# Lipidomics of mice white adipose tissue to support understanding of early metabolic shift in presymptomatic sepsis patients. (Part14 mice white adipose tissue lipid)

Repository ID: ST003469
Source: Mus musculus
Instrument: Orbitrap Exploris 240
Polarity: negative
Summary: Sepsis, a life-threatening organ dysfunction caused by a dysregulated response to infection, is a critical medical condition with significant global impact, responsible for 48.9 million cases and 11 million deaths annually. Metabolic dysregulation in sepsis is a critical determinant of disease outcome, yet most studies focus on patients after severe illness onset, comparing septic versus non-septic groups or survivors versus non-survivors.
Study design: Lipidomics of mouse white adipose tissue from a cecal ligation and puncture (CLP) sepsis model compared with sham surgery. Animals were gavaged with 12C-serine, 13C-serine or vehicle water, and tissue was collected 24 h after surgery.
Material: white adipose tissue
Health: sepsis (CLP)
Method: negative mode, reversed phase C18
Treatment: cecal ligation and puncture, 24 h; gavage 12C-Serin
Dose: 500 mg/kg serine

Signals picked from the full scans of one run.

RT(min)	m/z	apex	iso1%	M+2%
1.52	436.132	1.5e5	-	-
1.52	430.096	1.3e5	-	-
1.53	447.064	4.6e5	36	19
1.53	472.176	2.9e5	20	-
1.53	443.223	2.9e5	26	-
1.53	415.228	1.3e5	-	-
1.53	655.977	1.0e5	54	67
1.53	475.125	1.0e5	-	-
1.53	252.997	9.7e4	-	-
1.53	637.053	9.7e4	52	33
1.55	462.148	5.9e5	23	30
1.55	526.135	4.2e5	-	-
1.55	528.131	2.7e5	30	26
1.55	521.083	2.1e5	41	31
1.55	562.111	1.9e5	38	107
1.55	456.112	1.2e5	27	-
1.56	449.043	2.5e5	34	26
1.56	653.086	2.2e5	42	-
1.56	638.011	2.0e5	46	-
1.56	627.983	1.7e5	51	74
1.57	388.024	1.1e5	-	-
1.57	386.028	1.1e5	-	-
1.57	493.070	9.1e4	40	-
1.58	229.920	1.7e5	-	-
1.58	209.834	1.3e5	-	-
1.58	663.958	1.1e5	58	107
1.58	219.892	9.3e4	-	-
1.59	655.061	2.6e5	49	35
1.59	673.987	2.1e5	47	64
1.59	684.015	1.3e5	54	45
1.59	303.939	1.1e5	-	-
1.60	215.868	3.8e5	-	-
1.61	488.096	7.5e5	24	86
1.61	492.089	2.2e5	20	-
1.61	313.968	1.0e5	-	-
1.61	228.960	9.6e4	-	-
1.62	205.840	3.6e5	-	-
1.62	257.819	1.3e5	-	-
1.64	207.976	1.5e5	-	-
1.64	263.889	1.0e5	-	-
1.66	504.134	1.5e5	23	-
1.67	219.175	3.6e5	16	-
1.67	305.197	1.3e5	-	-
1.68	202.079	7.0e5	11	-
1.68	566.179	5.7e5	34	-
1.68	715.533	4.6e5	45	-
1.68	628.150	3.5e5	29	-
1.68	486.168	3.3e5	22	-
1.68	389.246	3.2e5	28	31
1.68	556.150	2.4e5	27	34
1.68	203.087	2.4e5	-	-
1.68	537.226	1.9e5	27	-
1.68	496.196	1.5e5	36	-
1.68	731.504	9.6e4	-	-
1.68	203.074	9.4e4	-	-
1.68	494.106	8.9e4	-	-
1.69	567.088	7.1e5	44	31
1.69	476.139	5.1e5	34	-
1.69	501.141	4.9e5	-	-
1.69	453.266	3.6e5	27	-
1.69	519.221	2.5e5	29	-
1.69	521.082	2.5e5	-	-
1.69	503.138	2.3e5	-	-
1.69	502.138	2.2e5	-	-
1.69	299.026	2.1e5	29	-
1.69	696.137	1.9e5	-	-
1.69	399.275	1.9e5	38	-
1.69	373.045	1.6e5	-	-
1.69	522.083	1.6e5	51	36
1.69	436.192	1.3e5	34	-
1.69	758.107	1.1e5	-	-
1.69	277.184	1.1e5	-	-
1.69	453.195	9.8e4	34	-
1.69	505.155	9.3e4	30	37
1.69	511.170	9.1e4	-	-
1.70	513.246	1.8e5	27	-
1.70	564.344	1.4e5	-	-
1.71	522.141	1.0e5	-	-
1.72	431.123	3.2e5	30	18
1.72	412.043	2.7e5	-	-
1.72	414.040	2.3e5	19	37
1.72	380.129	1.7e5	26	-
1.72	422.072	9.8e4	-	-
1.73	533.040	1.2e5	-	-
1.73	463.158	1.0e5	-	-
1.75	512.116	2.1e5	19	-
1.75	510.192	9.7e4	-	-
1.77	447.064	5.0e5	38	26
1.77	714.536	3.8e5	-	-
1.77	357.014	2.4e5	30	-
1.77	421.226	2.2e5	-	-
1.77	537.117	2.0e5	33	71
1.77	357.050	1.2e5	-	-
1.78	301.217	2.8e5	19	-
1.78	371.065	2.6e5	-	-
1.78	297.047	1.4e5	-	-
1.78	462.058	9.2e4	-	-
1.79	541.241	2.2e5	28	-
1.80	346.018	1.1e5	-	-
1.81	493.242	3.3e5	32	-
1.81	516.080	3.1e5	45	16
1.81	440.027	2.4e5	43	20
1.81	552.010	2.1e5	35	-
1.81	261.892	1.7e5	-	-
1.81	523.056	1.0e5	-	-
1.81	271.921	1.0e5	-	-
1.81	308.907	9.6e4	-	-
1.81	540.111	9.3e4	-	-
1.82	210.950	7.4e5	-	-
1.82	481.969	6.7e5	30	77
1.82	445.079	4.0e5	34	11
1.82	541.981	2.8e5	37	55
1.82	299.002	2.8e5	-	-
1.82	506.050	2.6e5	35	40
1.82	217.866	2.4e5	-	-
1.82	606.038	2.2e5	61	38
1.82	229.874	2.0e5	-	-
1.82	440.119	1.7e5	-	-
1.82	485.964	1.4e5	-	-
1.82	442.116	1.1e5	-	-
1.82	500.032	1.1e5	-	-
1.82	490.002	1.0e5	-	-
1.82	223.840	1.0e5	-	-
1.82	313.968	9.4e4	-	-
1.82	303.939	9.0e4	-	-
1.83	581.994	3.2e5	40	50
1.83	626.002	2.6e5	48	62
1.83	341.049	2.5e5	-	-
1.83	577.085	2.5e5	39	27
1.83	596.010	2.2e5	51	63
1.83	563.069	2.2e5	59	-
1.83	607.078	1.9e5	45	29
1.83	592.022	1.8e5	40	38
1.83	466.134	1.1e5	-	-
1.83	585.982	9.7e4	-	-
1.83	673.986	9.5e4	-	-
1.84	636.031	2.0e5	58	29
1.84	651.107	1.1e5	47	-
1.85	653.083	9.7e4	-	-
1.86	449.043	5.0e5	46	27
1.86	357.013	4.2e5	22	-
1.86	521.082	3.4e5	43	-
1.86	567.088	2.9e5	57	30
1.86	357.050	1.3e5	-	-
1.88	406.145	5.4e5	30	6
1.88	680.306	4.8e5	37	66
1.88	498.070	3.4e5	25	60
1.88	489.174	3.1e5	25	-
1.88	291.200	2.1e5	-	-
1.88	239.903	1.4e5	-	-
1.88	305.216	1.4e5	-	-
1.88	461.116	1.3e5	29	-
1.88	643.416	1.3e5	-	-
1.88	735.078	1.2e5	-	-
1.88	446.092	1.2e5	-	-
1.88	411.084	1.2e5	-	-
1.88	791.192	1.1e5	43	86
1.88	899.311	9.7e4	-	-
1.88	666.090	9.5e4	-	-
1.88	789.195	9.3e4	54	-
1.88	205.988	9.2e4	-	-
1.89	377.142	7.4e5	-	-
1.89	339.200	6.9e5	21	-
1.89	442.052	6.4e5	22	12
1.89	700.364	5.8e5	39	-
1.89	462.139	5.8e5	27	60
1.89	638.364	5.7e5	52	12
1.89	297.153	5.3e5	19	-
1.89	396.116	4.7e5	31	34
1.89	690.335	4.4e5	39	39
1.89	671.410	4.2e5	44	-
1.89	378.149	3.7e5	22	-
1.89	277.184	3.3e5	17	-
1.89	472.168	3.2e5	30	38
1.89	239.949	3.1e5	-	-
1.89	265.148	3.1e5	17	-
1.89	411.197	2.9e5	27	-
1.89	225.897	2.6e5	-	-
1.89	482.197	2.4e5	46	-
1.89	229.921	2.3e5	-	-
1.89	654.359	2.3e5	55	-
1.89	721.393	2.2e5	51	-
1.89	219.892	2.1e5	-	-
1.89	598.103	2.0e5	20	-
1.89	605.121	1.9e5	30	-
1.89	536.132	1.9e5	-	-
1.89	221.889	1.9e5	-	-
1.89	932.583	1.8e5	58	-
1.89	673.107	1.7e5	-	-
1.89	293.179	1.7e5	-	-
1.89	231.918	1.7e5	-	-
1.89	300.026	1.7e5	-	-
1.89	452.081	1.6e5	-	-
1.89	537.133	1.5e5	26	-
1.89	309.174	1.5e5	-	-
1.89	903.629	1.5e5	72	-
1.89	436.063	1.4e5	-	-
1.89	667.091	1.3e5	-	-
1.89	922.555	1.2e5	38	-
1.89	413.081	1.1e5	-	-
1.89	422.140	1.1e5	-	-
1.89	353.200	1.1e5	-	-
1.89	403.089	1.1e5	-	-
1.89	604.120	9.5e4	-	-
1.89	301.023	9.3e4	-	-
1.89	837.340	9.2e4	-	-
1.89	343.995	8.9e4	-	-
1.90	508.099	1.5e5	31	33
1.92	371.066	2.8e5	28	16
1.92	523.061	1.2e5	52	-
1.94	568.362	4.0e5	29	5
1.96	299.002	1.8e5	-	-
1.96	255.822	1.4e5	-	-
1.98	207.837	3.9e5	-	-
1.98	205.840	3.8e5	-	-
1.98	341.049	2.5e5	9	-
1.98	655.977	1.9e5	57	72
1.98	261.892	1.3e5	-	-
1.98	209.834	1.2e5	-	-
1.99	596.010	4.6e5	48	64
1.99	577.085	4.6e5	46	30
1.99	606.038	2.3e5	-	-
1.99	637.053	2.0e5	58	-
1.99	585.981	1.9e5	48	92
1.99	230.766	1.4e5	-	-
2.00	232.764	2.9e5	-	-
2.01	660.963	1.2e5	-	-
2.01	450.844	9.6e4	-	-
2.02	203.087	6.9e5	-	-
2.02	668.033	6.6e5	59	-
2.02	683.005	5.4e5	64	86
2.02	658.004	5.1e5	62	-
2.02	695.109	4.6e5	56	30
2.02	693.035	4.1e5	-	-
2.02	623.109	3.1e5	56	-
2.02	694.035	3.0e5	53	-
2.02	1122.193	2.8e5	-	-
2.02	203.074	2.4e5	-	-
2.02	668.116	2.2e5	-	-
2.02	201.071	1.9e5	-	-
2.02	714.035	1.8e5	48	83
2.02	1159.167	1.8e5	-	-
2.02	638.834	1.7e5	-	-
2.02	253.772	1.5e5	-	-
2.02	255.770	1.4e5	-	-
2.02	227.494	1.4e5	-	-
2.02	518.832	1.1e5	-	-
2.02	689.015	1.0e5	-	-
2.02	1051.168	9.5e4	-	-
2.03	730.039	6.1e5	55	42
2.03	561.131	5.2e5	40	43
2.03	607.137	5.1e5	46	30
2.03	480.309	4.3e5	-	-
2.03	701.085	4.3e5	59	46
2.03	719.092	4.2e5	43	31
2.03	678.062	3.9e5	63	-
2.03	625.105	3.8e5	65	32
2.03	748.044	3.4e5	42	36
2.03	667.116	2.6e5	-	-
2.03	738.015	2.6e5	54	67
2.03	694.109	2.4e5	-	-
2.03	704.006	2.3e5	55	84
2.03	234.761	2.2e5	-	-
2.03	635.058	1.9e5	-	-
2.03	697.047	1.8e5	-	-
2.03	693.134	1.6e5	-	-
2.03	709.020	1.6e5	-	-
2.03	625.030	1.4e5	-	-
2.03	743.135	1.3e5	72	-
2.03	489.829	1.2e5	-	-
2.03	606.140	1.2e5	-	-
2.03	762.057	1.1e5	58	90
2.03	687.016	1.0e5	-	-
2.04	572.112	7.5e5	-	-
2.04	954.260	3.2e5	-	-
2.04	962.291	3.1e5	-	-
2.04	681.024	1.6e5	-	-
2.04	679.025	1.2e5	-	-
2.05	488.074	5.3e5	30	95
2.05	852.232	4.4e5	42	67
2.05	833.307	2.8e5	67	39
2.05	548.086	1.2e5	-	-
2.05	890.371	1.1e5	78	-
2.06	862.260	3.3e5	64	49
2.06	498.103	2.7e5	-	-
2.06	489.207	2.5e5	-	-
2.06	283.243	2.4e5	-	-
2.06	500.100	2.0e5	-	-
2.06	457.190	1.5e5	-	-
2.06	873.397	1.4e5	89	65
2.06	518.161	1.4e5	-	-
2.06	492.070	1.3e5	-	-
2.06	461.212	1.0e5	-	-
2.06	587.148	9.4e4	-	-
2.07	417.244	6.0e5	20	-
2.07	458.128	4.8e5	20	-
2.07	477.141	3.4e5	22	31
2.07	542.179	3.4e5	23	-
2.07	356.129	2.9e5	31	-
2.07	452.139	2.7e5	28	-
2.07	462.168	2.1e5	-	-
2.07	604.150	1.3e5	-	-
2.07	277.184	1.0e5	-	-
2.07	389.176	9.9e4	-	-
2.07	539.335	8.9e4	-	-
2.08	523.062	7.6e5	39	28
2.08	421.226	2.8e5	29	-
2.08	667.532	2.5e5	37	-
2.08	429.266	2.4e5	-	-
2.08	538.333	1.5e5	-	-
2.08	398.071	1.5e5	-	-
2.08	346.101	1.3e5	-	-
2.08	439.158	1.3e5	-	-
2.08	489.245	1.1e5	31	-
2.08	532.151	1.1e5	-	-
2.08	472.196	1.0e5	-	-
2.08	487.170	1.0e5	-	-
2.08	227.202	1.0e5	-	-
2.11	448.054	1.1e5	-	-
2.11	464.074	9.5e4	-	-
2.12	388.043	4.3e5	-	-
2.12	390.040	4.0e5	20	31
2.12	400.069	8.9e4	-	-
2.13	661.997	4.6e5	-	-
2.13	660.000	4.5e5	-	-
2.13	577.084	1.3e5	-	-
2.13	257.819	1.2e5	-	-
2.13	221.889	1.2e5	-	-
2.13	219.892	9.7e4	-	-
2.14	219.845	5.0e5	-	-
2.14	215.868	3.1e5	-	-
2.14	217.866	2.1e5	-	-
2.14	225.897	2.0e5	-	-
2.14	341.049	2.0e5	-	-
2.14	299.002	1.9e5	-	-
2.14	229.921	1.8e5	-	-
2.14	596.010	1.5e5	-	-
2.14	502.137	1.4e5	-	-
2.14	231.917	1.1e5	-	-
2.14	255.822	1.1e5	-	-
2.14	204.974	9.2e4	-	-
2.15	494.105	5.4e5	27	-
2.15	517.240	1.5e5	-	-
2.15	239.949	1.4e5	-	-
2.16	671.099	2.2e5	-	-
2.16	488.116	1.1e5	-	-
2.16	734.108	9.7e4	-	-
2.16	673.098	9.6e4	-	-
2.17	371.066	4.4e5	26	16
2.17	595.100	2.9e5	55	-
2.17	801.399	2.1e5	56	-
2.17	805.395	2.0e5	43	50
2.18	542.179	2.7e5	30	-
2.18	751.513	2.6e5	-	-
2.18	725.493	2.0e5	47	36
2.18	688.110	1.3e5	-	-
2.18	524.849	1.2e5	-	-
2.18	316.887	1.2e5	-	-
2.18	375.275	1.2e5	-	-
2.18	418.247	1.2e5	-	-
2.18	997.809	1.1e5	62	-
2.18	643.184	9.4e4	-	-
2.19	787.426	5.9e5	33	41
2.19	277.184	5.7e5	21	-
2.19	440.889	5.4e5	-	-
2.19	604.150	4.8e5	30	-
2.19	291.200	4.7e5	13	-
2.19	785.426	4.5e5	72	-
2.19	353.142	4.1e5	24	-
2.19	784.427	3.9e5	-	-
2.19	781.427	3.5e5	44	47
2.19	429.195	3.2e5	26	-
2.19	1358.054	3.1e5	72	-
2.19	734.523	3.0e5	-	-
2.19	305.215	3.0e5	17	-
2.19	353.200	2.8e5	23	-
2.19	683.504	2.7e5	47	-
2.19	365.246	2.6e5	-	-
2.19	508.876	2.1e5	-	-
2.19	1384.070	2.0e5	56	31
2.19	724.459	1.6e5	-	-
2.19	630.165	1.5e5	34	-
2.19	880.356	1.5e5	36	-
2.19	322.887	1.5e5	-	-
2.19	740.124	1.4e5	42	-
2.19	378.858	1.4e5	-	-
2.19	388.874	1.3e5	-	-
2.19	588.172	1.2e5	32	-
2.19	389.080	1.2e5	-	-
2.19	319.231	1.2e5	-	-
2.19	779.065	1.1e5	-	-
2.19	1357.058	1.1e5	-	-
2.19	797.490	1.0e5	-	-
2.19	367.243	1.0e5	-	-
2.19	381.231	9.9e4	-	-
2.19	727.051	9.8e4	-	-
2.19	475.160	9.3e4	-	-
2.19	665.081	9.1e4	-	-
2.20	265.148	7.0e5	12	-
2.20	372.901	4.4e5	11	-
